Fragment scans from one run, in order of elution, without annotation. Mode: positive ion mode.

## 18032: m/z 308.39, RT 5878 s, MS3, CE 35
<pre>
93.0225,0.072
94.9034,0.069
109.1363,0.108
109.9926,0.080
111.0605,0.086
120.8107,0.111
121.9301,0.063
135.1792,0.196
139.2175,0.063
145.2806,0.067
147.1651,0.117
148.8885,0.158
166.2288,0.234
176.3056,0.265
179.0622,0.111
188.2035,0.125
192.0285,0.052
196.1777,0.078
205.2819,0.141
208.1705,0.054
210.3701,0.102
223.0597,0.185
238.0734,0.199
245.1360,0.078
246.3571,1.000
248.3625,0.130
251.4714,0.160
252.1522,0.077
</pre>

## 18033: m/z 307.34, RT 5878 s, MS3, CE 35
<pre>
94.8388,0.166
99.0198,0.441
105.0741,0.267
109.0813,0.207
142.9715,0.358
145.1053,0.146
148.0625,0.168
150.8786,0.228
152.0241,0.183
153.3462,0.194
154.8965,0.214
164.0613,0.614
165.0012,0.974
166.2259,0.193
175.0373,0.298
208.6906,0.612
210.3096,0.153
211.1009,0.651
211.9495,0.146
235.9772,0.343
237.2392,1.000
245.3693,0.384
249.4680,0.415
261.3129,0.697
264.2309,0.353
277.2970,0.427
279.3901,0.355
289.6047,0.968
</pre>

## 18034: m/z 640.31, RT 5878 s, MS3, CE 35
<pre>
185.9930,0.040
196.1705,1.000
214.0641,0.574
314.5374,0.018
352.2112,0.026
399.0347,0.017
427.4108,0.634
445.2159,0.075
512.4209,0.052
527.2968,0.904
612.3906,0.405
</pre>

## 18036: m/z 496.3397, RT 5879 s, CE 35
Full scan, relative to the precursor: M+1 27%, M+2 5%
<pre>
184.0289,0.915
478.3984,1.000
</pre>

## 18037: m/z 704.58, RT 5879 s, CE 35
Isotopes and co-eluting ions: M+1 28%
<pre>
253.3071,0.020
287.1318,0.016
356.1385,0.018
384.9594,0.014
409.4767,0.017
410.2730,0.038
415.6949,0.027
419.3161,0.013
502.5622,0.032
527.4383,0.018
530.6985,0.026
535.6634,0.029
542.4316,0.056
563.4714,0.135
573.8609,0.029
587.7367,0.032
588.6479,0.026
626.7000,0.104
627.4286,0.043
643.9557,0.014
685.4361,1.000
686.4791,0.442
</pre>

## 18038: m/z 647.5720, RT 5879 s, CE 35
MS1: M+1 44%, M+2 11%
<pre>
247.2996,0.090
275.1447,0.095
303.1320,0.179
306.7278,0.233
307.3810,0.429
335.3352,0.081
349.0869,0.385
358.4055,0.228
364.8754,0.117
374.2529,0.129
377.6917,0.103
499.5829,0.095
511.4975,0.125
527.7773,0.476
531.4505,0.276
567.3450,0.779
585.5225,0.667
589.3185,0.592
591.6553,0.354
593.8257,0.267
599.2183,0.496
613.1100,0.098
629.5505,1.000
631.0080,0.361
638.7312,0.542
</pre>

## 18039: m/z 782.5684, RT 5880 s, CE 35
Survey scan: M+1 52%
<pre>
261.2137,0.403
262.2245,0.192
263.0301,0.500
339.1590,0.369
479.5431,0.445
495.1544,0.194
497.4400,0.357
502.5344,0.428
521.0073,0.467
521.7179,0.474
527.4252,0.228
620.4763,0.193
654.5129,1.000
683.9806,0.523
726.5634,0.228
739.7585,0.194
</pre>

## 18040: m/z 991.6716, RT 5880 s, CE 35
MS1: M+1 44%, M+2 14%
<pre>
307.9788,0.011
419.4174,0.015
478.4932,0.474
496.2749,1.000
510.4280,0.059
552.2512,0.025
661.3239,0.014
664.5604,0.012
667.2613,0.022
679.3810,0.188
697.5428,0.074
711.3759,0.011
932.4196,0.027
973.3385,0.022
974.7908,0.010
</pre>

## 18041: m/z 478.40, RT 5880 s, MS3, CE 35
<pre>
162.9493,0.011
239.1485,0.012
283.3386,0.023
419.3119,1.000
</pre>

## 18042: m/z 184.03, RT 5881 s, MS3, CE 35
<pre>
60.0217,0.064
71.0033,0.030
85.9819,1.000
104.1677,0.021
124.8669,0.341
166.0080,0.097
</pre>

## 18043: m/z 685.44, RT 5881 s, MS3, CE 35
<pre>
502.6066,0.350
568.5781,0.064
609.8195,0.211
626.4500,1.000
</pre>

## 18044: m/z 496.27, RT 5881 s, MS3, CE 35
<pre>
184.0767,0.863
317.3412,0.151
419.0032,0.034
478.4618,1.000
</pre>

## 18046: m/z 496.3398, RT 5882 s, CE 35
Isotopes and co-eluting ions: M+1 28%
<pre>
184.0044,0.938
478.4020,1.000
</pre>

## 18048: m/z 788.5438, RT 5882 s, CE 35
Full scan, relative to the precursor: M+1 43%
<pre>
230.0044,0.011
603.5203,1.000
</pre>

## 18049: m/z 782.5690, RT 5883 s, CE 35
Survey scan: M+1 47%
<pre>
243.1813,0.306
262.0233,1.000
268.2798,0.084
331.2984,0.175
333.2520,0.268
419.1628,0.107
469.3795,0.201
496.5775,0.387
522.2187,0.107
526.6747,0.306
529.7007,0.064
544.2845,0.067
608.5836,0.062
628.5788,0.068
635.1073,0.113
640.7641,0.169
641.7908,0.069
667.6580,0.434
679.6323,0.148
714.1415,0.199
715.5992,0.115
722.4482,0.141
732.6601,0.332
733.2759,0.205
736.9052,0.377
746.9128,0.107
763.9468,0.135
764.8558,0.388
</pre>

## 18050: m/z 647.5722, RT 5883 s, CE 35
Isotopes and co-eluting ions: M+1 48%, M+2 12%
<pre>
307.2438,0.156
323.2343,0.119
324.1508,0.325
359.2142,0.196
360.9223,0.242
367.3623,0.100
376.6669,0.204
426.1310,0.309
435.2191,0.296
436.3939,0.149
450.5524,0.121
459.2968,0.158
504.5389,0.075
507.5668,0.129
519.0649,0.156
520.2967,0.081
521.5331,0.273
542.2366,0.116
543.4965,0.218
559.7100,0.169
601.5502,0.056
610.2878,0.146
611.4091,0.075
615.9361,0.359
629.5388,1.000
</pre>

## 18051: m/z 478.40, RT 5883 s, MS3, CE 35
<pre>
162.9089,0.014
184.0259,0.016
239.1516,0.022
283.2328,0.022
419.3075,1.000
</pre>

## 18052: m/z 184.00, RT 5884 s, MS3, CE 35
<pre>
59.7227,0.045
85.9901,1.000
124.9358,0.504
165.9779,0.124
</pre>

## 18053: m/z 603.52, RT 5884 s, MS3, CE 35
<pre>
174.8103,0.105
189.1420,0.062
193.2871,0.043
203.4923,0.290
215.3259,0.151
221.1815,0.075
227.1028,0.076
231.2900,0.179
245.0008,0.085
246.9970,0.238
249.2469,0.174
261.3259,0.118
263.2817,0.629
265.2894,1.000
267.1800,0.091
319.3101,0.226
323.3504,0.081
325.4302,0.246
339.5083,0.174
341.3663,0.514
403.3578,0.158
414.0467,0.076
415.7876,0.251
429.2235,0.047
529.5828,0.268
547.5406,0.191
</pre>

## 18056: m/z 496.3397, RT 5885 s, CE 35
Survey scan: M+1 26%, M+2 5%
<pre>
183.9858,0.852
478.4256,1.000
</pre>

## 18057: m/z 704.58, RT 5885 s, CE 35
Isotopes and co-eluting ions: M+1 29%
<pre>
211.0039,0.020
288.7896,0.012
309.1241,0.014
428.3304,0.024
443.2119,0.031
446.3361,0.015
447.3565,0.021
461.2726,0.014
463.2874,0.025
502.9926,0.022
520.7616,0.012
529.3683,0.053
530.1791,0.021
562.7350,0.035
563.5649,0.100
568.2973,0.222
569.3289,0.018
605.5334,0.025
616.5767,0.027
626.4208,0.047
629.5651,0.030
631.8483,0.012
643.4917,0.014
644.3461,0.055
672.4653,0.035
685.4350,1.000
686.4138,0.174
687.0971,0.121
</pre>

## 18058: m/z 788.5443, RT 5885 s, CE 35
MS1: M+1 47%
<pre>
603.5203,1.000
</pre>

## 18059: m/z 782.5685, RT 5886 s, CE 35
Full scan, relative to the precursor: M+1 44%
<pre>
262.1394,0.964
262.9036,0.597
333.2316,0.613
424.7489,0.182
496.5592,0.305
500.6076,0.449
504.6041,0.678
526.0860,0.523
563.3654,0.170
573.8220,0.304
663.5615,1.000
739.5874,0.159
753.4254,0.507
</pre>

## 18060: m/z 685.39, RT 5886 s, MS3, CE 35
<pre>
264.4948,0.070
278.5800,0.027
419.2452,0.068
455.3021,0.035
502.7632,0.181
626.4167,1.000
</pre>

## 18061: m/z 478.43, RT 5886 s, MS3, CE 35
<pre>
163.0265,0.025
166.1967,0.014
179.2659,0.013
181.1007,0.011
239.0263,0.036
283.4585,0.023
419.2498,1.000
</pre>

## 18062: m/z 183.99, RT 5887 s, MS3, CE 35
<pre>
60.0241,0.070
70.5014,0.013
85.9771,1.000
124.9443,0.404
166.0357,0.130
</pre>

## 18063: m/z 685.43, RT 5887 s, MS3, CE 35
<pre>
191.0223,0.308
278.5059,1.000
501.2839,0.426
502.8298,0.816
</pre>

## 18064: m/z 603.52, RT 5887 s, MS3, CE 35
<pre>
188.9151,0.134
207.3543,0.233
215.2649,0.148
221.0694,0.103
234.8713,0.143
242.9934,0.085
245.3302,0.049
247.3324,0.543
249.2684,0.089
263.1874,0.251
265.3467,0.875
267.2448,0.129
319.2061,0.446
320.4408,0.063
321.2904,0.102
323.4733,0.067
341.2709,0.311
373.3505,0.041
419.4260,0.041
511.7366,0.056
529.4904,1.000
547.4658,0.382
549.7047,0.067
571.9587,0.368
</pre>

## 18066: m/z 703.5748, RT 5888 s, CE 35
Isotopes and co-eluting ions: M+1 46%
<pre>
238.1866,0.013
271.1776,0.019
315.1273,0.019
386.4233,0.019
391.2108,0.017
447.4247,0.016
460.8474,0.027
463.0359,0.098
464.1296,0.014
529.4271,0.040
541.2735,0.027
562.5539,0.017
567.1080,0.084
568.2152,0.072
573.7224,0.024
574.4834,0.017
575.3076,0.017
578.6990,0.029
585.3550,0.020
593.1921,0.023
598.1240,0.013
626.2509,0.069
643.0413,0.044
657.4642,0.027
671.1108,0.059
672.3371,0.018
685.4396,1.000
686.3038,0.052
</pre>

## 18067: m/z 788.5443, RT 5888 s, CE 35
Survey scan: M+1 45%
<pre>
603.4966,1.000
604.1182,0.012
690.4782,0.031
770.2090,0.014
</pre>

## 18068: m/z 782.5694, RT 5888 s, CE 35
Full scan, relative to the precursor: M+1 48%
<pre>
262.1278,1.000
263.1709,0.063
331.3928,0.050
377.3173,0.079
403.1910,0.024
410.0846,0.054
414.2188,0.048
469.0500,0.125
470.3542,0.096
478.5267,0.111
496.5166,0.144
501.3608,0.040
522.0607,0.023
526.5950,0.022
528.5701,0.052
544.3215,0.064
579.7429,0.045
618.3863,0.038
620.8058,0.018
628.9747,0.031
684.4726,0.026
693.5938,0.060
698.2870,0.052
721.7902,0.025
722.7119,0.057
738.4166,0.017
763.5601,0.114
764.7045,0.082
</pre>

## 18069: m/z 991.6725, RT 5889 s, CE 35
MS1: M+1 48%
<pre>
308.0564,0.036
478.4407,0.353
496.2339,1.000
510.2510,0.026
599.6784,0.015
609.9896,0.012
679.2368,0.119
681.3977,0.021
695.4174,0.061
697.5117,0.033
710.5673,0.016
770.6233,0.016
932.3240,0.019
</pre>

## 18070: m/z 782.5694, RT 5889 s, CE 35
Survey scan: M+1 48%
<pre>
264.2899,0.333
267.1100,0.073
392.2881,0.150
422.3044,0.308
431.9581,0.119
487.6569,0.302
526.5605,0.171
621.6022,0.381
695.4083,0.170
765.4839,1.000
</pre>

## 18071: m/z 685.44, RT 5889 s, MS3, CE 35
<pre>
264.4809,0.229
266.2961,0.042
309.1933,0.069
403.2164,0.061
477.1536,0.045
502.6107,0.524
516.5645,0.040
626.4485,1.000
</pre>

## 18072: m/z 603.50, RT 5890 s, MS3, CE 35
<pre>
173.3222,0.081
176.9893,0.052
189.0715,0.020
190.9999,0.067
213.4740,0.064
220.9850,0.028
245.3425,0.069
247.2818,0.190
263.3955,0.215
265.3640,1.000
267.4348,0.092
280.4545,0.034
314.5477,0.022
319.4459,0.086
321.2122,0.042
325.1703,0.022
341.5146,0.038
403.7032,0.060
529.4389,0.131
</pre>

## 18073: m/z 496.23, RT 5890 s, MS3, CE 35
<pre>
184.0540,0.915
478.5184,1.000
</pre>

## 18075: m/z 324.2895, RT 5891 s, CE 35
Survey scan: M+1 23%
<pre>
120.8965,0.020
132.9785,0.018
135.0234,0.022
146.8755,0.032
149.1256,0.028
158.0355,0.020
161.1245,0.024
163.1495,0.015
165.0832,0.024
172.0657,0.032
175.0311,0.059
179.0510,0.079
186.0927,0.036
189.1214,0.029
198.0172,0.019
200.1755,0.018
212.0969,0.038
214.1883,0.038
226.2442,0.040
228.1803,0.031
240.2951,0.076
242.1831,0.025
245.1891,0.398
254.2431,0.048
263.1560,0.363
268.1632,0.099
306.3399,1.000
307.3696,0.874
</pre>

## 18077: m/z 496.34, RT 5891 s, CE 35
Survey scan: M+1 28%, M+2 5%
<pre>
184.0399,1.000
185.0150,0.120
478.3861,0.702
479.4676,0.682
</pre>

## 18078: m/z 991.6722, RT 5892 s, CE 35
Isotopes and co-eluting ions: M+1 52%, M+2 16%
<pre>
308.2421,0.011
478.4096,0.332
496.3858,1.000
510.2559,0.031
679.3549,0.191
697.3848,0.015
735.6780,0.028
906.2429,0.010
932.1593,0.041
</pre>

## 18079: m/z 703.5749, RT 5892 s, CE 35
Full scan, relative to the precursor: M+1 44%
<pre>
371.9107,0.059
393.4326,0.061
408.4138,0.091
423.3041,0.180
522.3012,0.095
525.6778,0.155
563.9379,0.177
564.8738,0.238
573.6194,0.036
627.6959,0.055
685.7488,0.181
686.5115,0.574
687.7379,1.000
</pre>

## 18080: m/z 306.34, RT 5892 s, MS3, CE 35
<pre>
96.9562,0.155
98.0338,0.430
107.0265,0.415
112.2398,0.205
123.0630,0.457
124.1195,0.358
137.0839,0.184
182.0764,0.379
188.7521,0.127
194.3078,0.712
210.0698,0.700
219.1337,0.254
222.2162,0.582
224.2049,0.274
243.1266,0.344
277.9622,0.359
289.3016,1.000
304.7188,0.195
</pre>

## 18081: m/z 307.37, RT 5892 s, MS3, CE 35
<pre>
95.0705,0.053
109.0272,0.085
119.1875,0.026
120.9278,0.047
133.0912,0.151
134.9803,0.086
137.2419,0.062
146.9394,0.026
148.8280,0.138
151.3326,0.026
159.1124,0.100
162.8497,0.165
165.0509,0.160
169.0873,0.026
175.2831,0.044
177.1494,0.034
187.0852,0.055
189.2740,0.049
191.0205,0.031
195.2022,0.063
207.1518,0.072
217.1737,0.157
245.2745,1.000
247.4525,0.055
251.1205,0.029
265.2624,0.075
271.5422,0.036
289.2141,0.066
</pre>

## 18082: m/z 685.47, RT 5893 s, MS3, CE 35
<pre>
264.6758,0.017
309.0398,0.025
315.2977,0.039
316.6472,0.042
502.4141,0.212
516.9732,0.057
553.4601,0.034
597.1762,0.054
626.3994,1.000
644.6435,0.356
</pre>

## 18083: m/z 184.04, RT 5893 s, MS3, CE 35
<pre>
59.8557,0.059
70.9677,0.030
85.9032,1.000
124.9651,0.312
165.9810,0.038
</pre>

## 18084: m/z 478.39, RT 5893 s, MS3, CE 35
<pre>
162.8988,0.016
166.1342,0.010
283.3946,0.064
284.2530,0.025
296.3901,0.018
419.2979,1.000
420.4022,0.374
453.1398,0.014
</pre>

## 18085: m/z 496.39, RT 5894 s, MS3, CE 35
<pre>
154.9256,0.011
183.9610,0.541
478.3419,1.000
479.4611,0.032
</pre>

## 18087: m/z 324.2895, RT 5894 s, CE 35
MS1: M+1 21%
<pre>
94.9307,0.015
119.1306,0.016
121.1105,0.013
133.0052,0.018
149.0419,0.050
151.1353,0.029
158.0800,0.025
161.1198,0.030
163.0841,0.025
164.9794,0.060
172.0578,0.034
175.1972,0.034
176.8475,0.020
179.1822,0.044
198.1078,0.022
200.2498,0.040
212.1372,0.032
214.2450,0.040
217.0653,0.017
221.2320,0.023
226.0778,0.043
228.0334,0.032
240.2378,0.098
245.2321,0.479
263.1573,0.404
268.1835,0.118
306.3671,1.000
307.3122,0.902
</pre>

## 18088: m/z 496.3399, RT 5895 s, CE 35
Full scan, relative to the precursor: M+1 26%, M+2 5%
<pre>
184.0104,0.999
185.1059,0.180
478.3848,0.384
479.3893,1.000
</pre>

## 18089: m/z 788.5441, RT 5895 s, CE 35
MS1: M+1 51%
<pre>
243.0305,0.011
603.5090,0.336
604.5132,1.000
605.1653,0.024
613.7292,0.013
627.5052,0.015
691.0008,0.021
771.1432,0.017
772.7596,0.012
</pre>

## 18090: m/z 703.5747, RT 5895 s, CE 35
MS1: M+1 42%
<pre>
302.3451,0.042
360.1425,0.092
408.4972,0.029
410.4017,0.042
411.7304,0.047
423.4625,0.032
430.1473,0.057
447.3298,0.074
507.5029,0.068
519.3556,0.054
532.0403,0.037
563.7338,0.353
564.5499,0.293
573.2138,0.031
587.5578,0.022
617.2079,0.043
618.6265,0.027
627.6284,0.033
634.3526,0.029
642.2568,0.041
643.5552,0.031
656.1804,0.039
662.5215,0.022
670.1227,0.073
674.0386,0.078
685.8030,0.054
686.6110,1.000
687.6677,0.307
</pre>

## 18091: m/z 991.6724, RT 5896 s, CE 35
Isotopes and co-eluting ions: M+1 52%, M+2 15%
<pre>
478.4415,0.284
479.4908,0.122
496.2705,1.000
497.2793,0.290
510.2829,0.065
620.6874,0.028
679.3143,0.165
680.2677,0.083
697.4971,0.012
698.6558,0.023
771.2357,0.011
932.6842,0.022
933.6370,0.022
</pre>

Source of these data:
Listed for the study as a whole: food metagenome, blank sample
MS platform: LTQ-FT (Thermo Fisher Scientific)
Sample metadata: organism: food metagenome; food: Bread
Study: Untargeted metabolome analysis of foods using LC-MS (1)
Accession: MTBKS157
